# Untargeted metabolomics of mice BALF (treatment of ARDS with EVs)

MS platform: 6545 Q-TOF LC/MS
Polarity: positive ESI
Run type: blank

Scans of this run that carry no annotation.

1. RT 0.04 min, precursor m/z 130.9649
+++ (over 30%): 130.9662,84.9589. ++ (10 to 30%): 98.9738,75.0008. + (up to 10%): 112.9936,102.9945,102.9394,86.9524,85.9619.

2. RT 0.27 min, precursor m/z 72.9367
+++ (over 30%): 60.9859,58.9689,56.9646,55.0541. ++ (10 to 30%): 60.9733.

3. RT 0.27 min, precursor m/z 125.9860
+++ (over 30%): 84.9585. ++ (10 to 30%): 108.0295,94.0143,90.0215,89.9407,81.0342,77.0152,70.9793,69.9815,55.9349. + (up to 10%): 109.0251,108.0614,107.9491,98.0902,90.0560,90.0399,79.0111,76.9972,76.0031,75.0011,68.9807.

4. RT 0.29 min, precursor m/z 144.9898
+++ (over 30%): 99.0431,94.9594,84.9573,81.0317. ++ (10 to 30%): 127.0376,126.9873,104.9391,100.9479,98.9870,90.9380,87.9454,85.9636,85.0272,81.9599,72.9378,71.0486,54.9460,53.0353. + (up to 10%): 108.9867,86.9933,76.9281,55.0175.

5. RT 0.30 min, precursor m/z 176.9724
+++ (over 30%): 158.9706,130.9644. ++ (10 to 30%): 158.9938,84.9567. + (up to 10%): 167.9407,149.9577,147.9570,144.9928,144.9789,144.9533,140.9850,140.9541,131.1292,128.9841,120.9498,118.0866,112.9870,85.0273,72.9383.

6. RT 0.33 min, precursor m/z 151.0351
+++ (over 30%): 100.9321,88.9671,86.9540,68.9820,56.9412. ++ (10 to 30%): 132.9554,132.9017,122.9491,116.9325,114.9874,104.9936,104.9577,103.0135,74.9523,70.9789,67.9757. + (up to 10%): 128.9341,118.9432,88.9952,88.9151,86.9930,57.0189.

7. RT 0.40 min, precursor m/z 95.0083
+++ (over 30%): 95.0075. ++ (10 to 30%): 92.9910,84.9579,75.0036,73.0122. + (up to 10%): 76.9937,75.0214,69.9685.

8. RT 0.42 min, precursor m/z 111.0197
+++ (over 30%): 111.0232,93.0123. + (up to 10%): 92.9511,75.0018,71.9571,68.9972.

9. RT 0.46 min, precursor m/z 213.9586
+++ (over 30%): 152.9172,151.9225,133.9095,85.9641,84.9603,58.0621. ++ (10 to 30%): 178.9196,177.8990,140.9155,139.9140,120.9487,55.9315. + (up to 10%): 167.9762,153.9129,150.9178,140.9564,69.0673.

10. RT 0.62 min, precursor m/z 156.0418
+++ (over 30%): 119.9555,112.0534. ++ (10 to 30%): 136.1585,136.0677,107.9513,88.9517,68.9753. + (up to 10%): 136.0893,136.0164,128.9613,119.9945,115.1415,106.9519,101.9471,87.9609.

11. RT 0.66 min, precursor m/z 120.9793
+++ (over 30%): 102.9701,84.9595. + (up to 10%): 103.0054,93.0117,88.9667.

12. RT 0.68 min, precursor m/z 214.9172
+++ (over 30%): 214.9192. ++ (10 to 30%): 196.9972,196.9583,196.9303,189.9377. + (up to 10%): 186.9686,186.9025,181.2217,164.9192,160.9192,154.0420,130.0684.

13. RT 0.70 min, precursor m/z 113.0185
+++ (over 30%): 113.0183,95.0081,84.9594. + (up to 10%): 99.9319,94.9717,85.9419,68.9844,57.0697,56.9632.

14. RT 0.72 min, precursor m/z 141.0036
+++ (over 30%): 123.0020,95.0084,92.9926. ++ (10 to 30%): 122.9542,104.9952,84.9586,68.9815. + (up to 10%): 124.9672,108.9229,97.0763,96.0794,90.9016,86.9608,78.9474,76.9969,76.9608,75.0973,75.0027,63.9662,62.9796,60.9379,55.0178.

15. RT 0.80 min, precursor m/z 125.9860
+++ (over 30%): 84.9595. ++ (10 to 30%): 116.9323,79.9834,78.0205,76.0051,68.9835. + (up to 10%): 118.9196,97.9565,93.0119,92.9951,89.9558,85.1002,85.0070,79.9456,76.9637,75.0032,69.9827.

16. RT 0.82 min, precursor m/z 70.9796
+++ (over 30%): 70.9799,68.9608,53.0388.

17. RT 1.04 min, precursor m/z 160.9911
+++ (over 30%): 116.9747,114.9869,104.9283. ++ (10 to 30%): 151.9467,151.9144,142.9600,142.9303,132.9031,129.0240,118.9479,114.9692,114.9571,98.9701,84.9581,71.9537,68.9818. + (up to 10%): 143.0018,133.8987,129.0082,128.9664,102.9392,78.9488.

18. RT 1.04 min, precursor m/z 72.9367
+++ (over 30%): 72.9367,55.0531. ++ (10 to 30%): 53.9391. + (up to 10%): 60.9864,58.0410,56.1766,55.9346,54.9452.

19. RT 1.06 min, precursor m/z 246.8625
+++ (over 30%): 246.8629,214.9105. ++ (10 to 30%): 228.9576,228.8961,216.9068,210.9266,196.9326. + (up to 10%): 229.0136,227.8973,215.8367,212.9966,210.9776,203.9272,196.9980,190.8571,182.9377,156.8994,156.8660.

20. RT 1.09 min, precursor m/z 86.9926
+++ (over 30%): 86.9931. ++ (10 to 30%): 68.9918,68.9811. + (up to 10%): 54.9460.

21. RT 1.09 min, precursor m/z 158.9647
+++ (over 30%): 90.9764. ++ (10 to 30%): 102.9310,64.9356. + (up to 10%): 114.9812,108.9766,81.0460,78.9488.

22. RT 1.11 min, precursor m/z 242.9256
+++ (over 30%): 178.9098,106.9505,88.9778. ++ (10 to 30%): 178.9367.

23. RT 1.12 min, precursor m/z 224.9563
+++ (over 30%): 196.9134,144.9281,90.9783. ++ (10 to 30%): 206.9008,188.9183,178.9475,84.9583. + (up to 10%): 148.1463,91.0050.

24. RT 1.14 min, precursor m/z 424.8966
+++ (over 30%): 220.9347,90.9772. ++ (10 to 30%): 288.9208. + (up to 10%): 388.8522,310.8621,310.8469,290.8028,282.8704,221.9315,158.9617.

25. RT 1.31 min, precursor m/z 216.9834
+++ (over 30%): 216.9852,180.9460. ++ (10 to 30%): 198.9843,198.9307,180.9761. + (up to 10%): 199.0145,198.9571,198.9062,198.8876,191.0298,188.9092,186.9713,184.9140,181.9015,181.0813,180.9995,180.9044,180.8758,166.9830,166.9070,156.9487,69.0349.

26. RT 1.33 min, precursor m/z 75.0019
+++ (over 30%): 75.0026,66.0033,65.9861,56.9643. ++ (10 to 30%): 63.0028,57.0315,55.0023.

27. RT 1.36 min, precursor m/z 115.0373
+++ (over 30%): 115.0372,86.9925. ++ (10 to 30%): 68.9816,58.9533. + (up to 10%): 97.0436,97.0289,96.9985,95.0091,86.9542,78.9571,70.9958,69.9547,69.0325.

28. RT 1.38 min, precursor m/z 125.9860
+++ (over 30%): 98.9764,86.0370,84.9596,81.9450,71.0110,69.9841. ++ (10 to 30%): 122.9474,118.9197,108.0435,93.0145,92.0021,89.9412,75.0252,75.0035,70.9804,68.9605,62.9288,61.0545,60.9855,56.9635. + (up to 10%): 101.0127,71.0488.

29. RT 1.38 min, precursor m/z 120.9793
+++ (over 30%): 102.9701,84.9599. + (up to 10%): 120.9805,103.0048,93.0117,61.0397.

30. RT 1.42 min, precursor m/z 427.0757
+++ (over 30%): 261.0287. ++ (10 to 30%): 321.0501,291.0392,243.0161. + (up to 10%): 427.0772,381.0624,373.7521,351.0611,337.0037,333.0419,311.1841,273.0281,265.0273,229.9956,219.0141,202.0109,201.0077,174.9904,170.9946,158.9947,142.9994,140.0631.

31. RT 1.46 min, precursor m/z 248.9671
+++ (over 30%): 230.9557,212.9424,198.9323,182.9329,166.8941,141.0032,129.0037,112.9988. ++ (10 to 30%): 231.9546,216.9384,204.1365,194.9754,186.9128,166.9270,155.0177,139.0233,134.9431,98.9714,84.9604. + (up to 10%): 189.0197,164.0403,56.9628.

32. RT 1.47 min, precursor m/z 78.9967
+++ (over 30%): 78.9950. ++ (10 to 30%): 60.9861. + (up to 10%): 76.9949,75.0030.

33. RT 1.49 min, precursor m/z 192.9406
+++ (over 30%): 192.9404. ++ (10 to 30%): 184.0454,174.9875,171.9643,146.9762,146.9385,97.0242. + (up to 10%): 175.0575,175.0470,174.9477,161.9827,160.9812,160.9621,147.0276,129.0137,104.9479,84.9560,74.9503,73.9449.

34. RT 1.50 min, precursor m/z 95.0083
+++ (over 30%): 95.0074. ++ (10 to 30%): 85.9759,76.9799. + (up to 10%): 92.9925,84.9593,77.0261,75.0003,58.9499.

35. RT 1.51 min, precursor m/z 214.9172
+++ (over 30%): 214.9142,196.9206,182.9339. ++ (10 to 30%): 196.9834,196.9613,182.9569,178.9091,177.1138,168.9415,97.0282. + (up to 10%): 205.9255,194.9838,194.9544,192.0976,178.9279,168.9076.

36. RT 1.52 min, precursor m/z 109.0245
+++ (over 30%): 109.0243. ++ (10 to 30%): 107.0273,80.9911,79.0155. + (up to 10%): 107.0660,100.9330,99.9718,99.9333,95.0030,94.0404,88.9864,81.1044,77.0046,75.0007,59.0483.

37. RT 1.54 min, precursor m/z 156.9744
+++ (over 30%): 156.9736,120.9800,102.9696,100.9323. ++ (10 to 30%): 139.0208,138.9598,136.0031,128.9807,128.9289,124.9681,120.9422,114.9979,110.9730,84.9582. + (up to 10%): 124.9294,123.0021,121.0161,111.0448,101.0486,88.9513,84.9722,56.9414.

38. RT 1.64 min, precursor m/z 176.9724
+++ (over 30%): 176.9761,158.9692,130.9639,84.9600. ++ (10 to 30%): 118.0855. + (up to 10%): 163.0141,159.0149,158.9985,145.9274,145.0318,144.9522,140.9599,116.9432,98.9757.

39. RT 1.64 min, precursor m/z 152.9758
+++ (over 30%): 84.9595. ++ (10 to 30%): 122.9690,104.9585,93.0126,88.9520. + (up to 10%): 117.0242,116.9768,106.9922,102.9972,88.9904,78.9961,78.9488,70.9801,63.0021,60.9842,58.9414.

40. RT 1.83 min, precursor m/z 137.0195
+++ (over 30%): 119.0185,118.9417,101.0077. ++ (10 to 30%): 137.0215,100.9319,90.9459. + (up to 10%): 119.9339,118.9918,118.9200,116.9840,115.9686,108.9850,106.9487,92.9647,80.9922,68.9834,67.9743,60.9863.

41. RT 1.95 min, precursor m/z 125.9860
+++ (over 30%): 84.9598,76.0046,69.9814. ++ (10 to 30%): 94.0145,93.0123,89.9520,79.9825,78.9843,76.9984,70.0656. + (up to 10%): 108.0432,107.9786,100.9619,90.0202,82.0133,79.0131,75.0035,71.9177,68.0016.

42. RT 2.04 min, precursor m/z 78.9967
+++ (over 30%): 78.9955. ++ (10 to 30%): 61.0367,61.0287,60.9842,58.9672. + (up to 10%): 76.9997,73.7244,61.0979,61.0665,60.9679,59.5406.

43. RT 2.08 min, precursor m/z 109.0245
+++ (over 30%): 109.0248,79.0132. ++ (10 to 30%): 100.9312,98.9923,92.9856,90.9791,81.9981,80.9915. + (up to 10%): 95.0116,93.0312,90.9983,82.0159,80.9628,79.0540,76.9954.

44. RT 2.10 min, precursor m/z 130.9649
+++ (over 30%): 130.9651,84.9599. ++ (10 to 30%): 102.9971,100.9294,98.9357,75.0010. + (up to 10%): 86.9733,85.0490,84.9928.

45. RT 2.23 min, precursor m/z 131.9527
+++ (over 30%): 115.9694,101.9386. ++ (10 to 30%): 129.9333,118.9922,85.9622,85.9456. + (up to 10%): 106.9651,102.0171,88.9670,87.9611,71.9474,67.9342.

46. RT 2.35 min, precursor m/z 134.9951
+++ (over 30%): 116.9859,84.9597. ++ (10 to 30%): 103.0058. + (up to 10%): 107.0273,106.9915,102.9716,88.9498,70.9817.

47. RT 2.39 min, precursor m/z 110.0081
+++ (over 30%): 110.0074. ++ (10 to 30%): 101.0085,93.0130,84.9602. + (up to 10%): 92.9459,68.9808,66.0199,62.0142.

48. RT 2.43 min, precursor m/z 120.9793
+++ (over 30%): 102.9697,84.9599. ++ (10 to 30%): 103.0058. + (up to 10%): 120.9788,93.0125,88.9679,88.9501.

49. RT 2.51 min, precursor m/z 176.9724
+++ (over 30%): 130.9646. ++ (10 to 30%): 158.9958,158.9733,158.9406,144.9905,144.9764,130.9999,84.9587. + (up to 10%): 148.9550,145.9403,132.9867,96.9616,68.9981.

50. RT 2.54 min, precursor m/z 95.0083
+++ (over 30%): 95.0076. ++ (10 to 30%): 76.9996. + (up to 10%): 84.9594,76.9313,75.0023.

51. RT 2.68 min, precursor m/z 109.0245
+++ (over 30%): 109.0251. ++ (10 to 30%): 107.0256,91.0171,79.0128. + (up to 10%): 107.0804,107.0471,101.0089,91.0679,81.0307,80.9895,69.0962.

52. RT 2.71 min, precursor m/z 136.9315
+++ (over 30%): 136.9313,119.0187,101.0086. ++ (10 to 30%): 118.9502,118.9426,84.9587,68.9801. + (up to 10%): 118.9876,108.9596,106.9764,104.9628,100.9343,93.0080,90.9756,90.9490,86.9633,86.9540,81.9712,81.0676,80.9436,76.0052,62.9342.

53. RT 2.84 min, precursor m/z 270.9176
+++ (over 30%): 252.9074,224.9174,216.9410,186.9013,175.1192,166.9582,165.9117,164.8937,136.1013,136.0695,134.9417. ++ (10 to 30%): 252.9413,234.9329,226.0793,210.8983,210.2563,194.8984,178.9459,150.8913,108.9585,84.9594,57.0680.

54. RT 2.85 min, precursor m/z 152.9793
+++ (over 30%): 116.9852. ++ (10 to 30%): 152.9796,135.0245,134.9955,134.9585,121.0066,84.9589. + (up to 10%): 120.9772,102.9698,88.9518,86.9640.

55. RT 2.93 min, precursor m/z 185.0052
+++ (over 30%): 166.9915,156.8891,136.9881,134.9446,122.9683,120.9505,106.9806,104.9461,84.9594. ++ (10 to 30%): 122.9839,88.9512,56.9653. + (up to 10%): 149.9664,137.0396,116.9572,107.0041,92.1156,57.0676.

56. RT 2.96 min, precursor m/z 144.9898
+++ (over 30%): 84.9588. ++ (10 to 30%): 99.0441,88.9329,81.9590,71.0489,68.9820. + (up to 10%): 131.0065,126.9679,121.9625,116.9276,99.9609,97.9432,95.0041,88.9537,86.9375,85.0627,83.0297,81.0700,72.9352,57.9346,56.9628,55.9810.

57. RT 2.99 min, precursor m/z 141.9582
+++ (over 30%): 100.9303,97.9675,66.0202,56.9416. ++ (10 to 30%): 109.9768,108.9733,108.0790,94.9767,81.0694,68.9825,64.9391,63.9429. + (up to 10%): 113.9069,108.9360,98.0079,70.9807,64.9963,64.9263,55.9346.

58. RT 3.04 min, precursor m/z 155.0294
+++ (over 30%): 155.0287,123.0027. ++ (10 to 30%): 137.0207. + (up to 10%): 136.9791,136.9676,136.9501,136.9290,122.9299,119.0082,118.9846,109.0275,104.9635,98.9283,96.0422,95.0075,90.9955,84.9592,81.0685,60.9387.

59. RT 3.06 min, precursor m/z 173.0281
+++ (over 30%): 173.0286,141.0028. ++ (10 to 30%): 154.9734,136.9305,126.9709. + (up to 10%): 158.9324,155.0317,155.0043,154.9401,147.9199,142.9671,141.9585,141.1703,140.9603,136.9989,136.9510,131.9458,124.9595.

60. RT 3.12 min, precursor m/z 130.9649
+++ (over 30%): 130.9644,84.9589. ++ (10 to 30%): 114.9906. + (up to 10%): 92.9414.

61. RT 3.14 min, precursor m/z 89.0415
+++ (over 30%): 59.0302. ++ (10 to 30%): 89.0401,84.9594,60.9867. + (up to 10%): 70.9773,58.9953,57.0679,56.9873,56.9640,56.9405.

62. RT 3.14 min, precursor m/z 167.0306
+++ (over 30%): 119.0105,84.9594. ++ (10 to 30%): 149.0207,116.9947. + (up to 10%): 139.9165,137.0091,135.0056,134.9373,133.0135,132.9713,126.0549,121.0024,120.9530,116.9728,106.9730,104.9510,103.0022,102.9337,93.0121,88.9535,78.9935,57.9408.

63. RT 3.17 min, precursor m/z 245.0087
+++ (over 30%): 194.9708. ++ (10 to 30%): 227.9559,208.9897,196.9848,194.9306,184.9741,182.8858,134.9438,84.9568. + (up to 10%): 234.9051,226.9942,210.9004,209.0240,196.9495,191.0157,178.9754,178.9535,176.9860,176.9613,146.9487,144.9952,58.9604.
